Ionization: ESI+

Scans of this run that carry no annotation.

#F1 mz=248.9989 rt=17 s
Big peaks | 191.040
Mid-size peaks | 118.086,191.077
Small peaks | 80.948,112.896,134.019,134.032,136.048,173.030,192.044

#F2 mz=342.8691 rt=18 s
Big peaks | 80.948,90.977,169.986
Mid-size peaks | 96.922,98.919,104.992,135.003,162.014,162.050,164.030,216.923
Small peaks | 82.945,104.107,149.019,158.964,164.920,207.024,226.045

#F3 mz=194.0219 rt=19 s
Big peaks | 118.086,135.003,194.022
Mid-size peaks | 80.948,82.945,119.090,175.153
Small peaks | 76.076,98.096,99.100,135.044,136.006,141.025,157.142,170.944,176.155

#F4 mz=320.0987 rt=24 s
Big peaks | 188.054
Mid-size peaks | 80.948,140.068,230.070,248.080,320.097
Small peaks | 82.945,98.975,147.003,149.018,174.039,203.053,206.070,224.082,232.087,234.065,292.105

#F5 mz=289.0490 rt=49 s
Big peaks | 261.054
Mid-size peaks | 192.033,217.065,235.075,279.065
Small peaks | 56.965,84.960,90.977,132.081,174.023,206.048,215.049,233.059,237.909,243.045,244.027,262.057

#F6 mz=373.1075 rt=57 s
Big peaks | 261.054,279.065
Mid-size peaks | 175.034,217.065,235.076,363.019
Small peaks | 62.902,121.036,131.117,176.938,192.033,192.911,210.126,215.950,233.959,236.835,345.008

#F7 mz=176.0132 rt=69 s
Big peaks | 106.992,125.002,128.951,146.961
Mid-size peaks | 55.935,88.969,97.008,114.972,125.961,135.945,149.012,153.014,153.956,158.003,158.961,176.014
Small peaks | 84.960,132.036

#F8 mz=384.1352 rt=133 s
Big peaks | 192.057,297.066
Mid-size peaks | 191.049,212.105,281.071,298.070,310.098,384.135

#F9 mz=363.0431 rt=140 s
Big peaks | 353.059,363.044
Mid-size peaks | 208.039,226.050,335.048
Small peaks | 84.960,180.045,198.055,271.086,317.036,354.061

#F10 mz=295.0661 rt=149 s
Big peaks | 236.029,295.066
Mid-size peaks | 62.982,90.977,104.008,164.921
Small peaks | 68.966,78.011,145.832,164.902,213.044,277.054

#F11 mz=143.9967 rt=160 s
Big peaks | 84.960
Mid-size peaks | 79.018,88.023,102.970,120.981,121.966,122.019
Small peaks | 56.965,70.013,97.008,99.044,120.024,143.997

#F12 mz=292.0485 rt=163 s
Big peaks | 220.065
Mid-size peaks | 232.928,238.075,264.054,282.064
Small peaks | 56.965,75.931,90.977,116.002,142.945,151.114,233.159,250.939

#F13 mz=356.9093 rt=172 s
Big peaks | 90.977,220.935
Mid-size peaks | 288.921
Small peaks | 53.932,63.048,152.973,192.143

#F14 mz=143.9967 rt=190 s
Big peaks | 79.018,84.960,88.023
Mid-size peaks | 102.970,120.981,121.966,122.019
Small peaks | 56.965,62.929,70.013,97.008,99.044,120.024

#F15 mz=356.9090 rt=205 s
Big peaks | 90.977,220.935
Mid-size peaks | 288.922
Small peaks | 86.904,108.996,236.224,315.992

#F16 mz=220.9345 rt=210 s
Big peaks | 90.977
Mid-size peaks | 175.028,193.038
Small peaks | 56.965,174.985

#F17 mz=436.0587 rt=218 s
Big peaks | 367.038,385.049
Mid-size peaks | 370.023,395.035
Small peaks | 349.028,368.042,386.052

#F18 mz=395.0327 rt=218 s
Big peaks | 367.038,385.049
Mid-size peaks | 370.026
Small peaks | 298.937,349.026,355.044,368.039,386.052,395.034

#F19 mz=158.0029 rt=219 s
Big peaks | 97.008,106.992,125.003
Mid-size peaks | 55.935,56.965,128.951,135.946,146.961,153.956
Small peaks | 72.937,78.997,88.968,90.948,90.977,102.091,107.950,114.971,125.961

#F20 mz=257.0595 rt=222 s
Big peaks | 211.028,229.039
Mid-size peaks | 140.068
Small peaks | 56.965,84.960,89.060,119.049,176.938,193.017,212.032,230.042,232.928,234.044,235.008,250.938

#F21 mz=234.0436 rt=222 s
Big peaks | 211.028,229.038
Mid-size peaks | 56.965,84.960,210.951,212.031,228.961
Small peaks | 57.034,58.961,59.050,88.021,99.987,107.085,110.029,141.090,163.129,193.017

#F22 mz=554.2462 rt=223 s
Big peaks | 554.246
Mid-size peaks | 518.227,536.234
Small peaks | 56.022,61.900,90.977,154.108,226.106,445.520,500.213,537.245

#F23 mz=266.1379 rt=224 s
Big peaks | 266.139
Mid-size peaks | 243.091
Small peaks | 84.960,89.012,101.923,123.041,212.127,248.091,261.100

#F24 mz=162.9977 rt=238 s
Big peaks | 84.960,116.966,139.982,140.030
Mid-size peaks | 80.945,102.970,105.033
Small peaks | 56.965,83.050,98.956,100.024,105.020,117.966,119.017,120.981,141.025,143.998,158.996

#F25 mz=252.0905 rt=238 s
Big peaks | 203.096,229.075,247.086
Mid-size peaks | 80.948,221.106
Small peaks | 56.965,59.050,84.960,91.925,136.987,178.883,210.950,235.133,248.088

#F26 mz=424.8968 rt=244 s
Big peaks | 90.977,220.935,288.921
Small peaks | 80.948,222.887

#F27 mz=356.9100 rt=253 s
Big peaks | 90.977,220.935
Mid-size peaks | 288.921
Small peaks | 80.948,214.123

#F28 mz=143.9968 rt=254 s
Big peaks | 79.018,84.960,88.023,121.966
Mid-size peaks | 56.965,62.929,70.013,102.970,120.981,122.019
Small peaks | 81.015,97.028,98.096,99.044,103.956,120.023

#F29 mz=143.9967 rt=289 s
Big peaks | 79.018,84.960,88.023,121.966
Mid-size peaks | 56.965,70.013,102.970,122.019
Small peaks | 62.929,81.014,95.049,97.028,99.044,103.956,120.981

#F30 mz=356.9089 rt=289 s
Big peaks | 90.977,220.935
Mid-size peaks | 219.175,288.923
Small peaks | 139.050,252.868,254.782
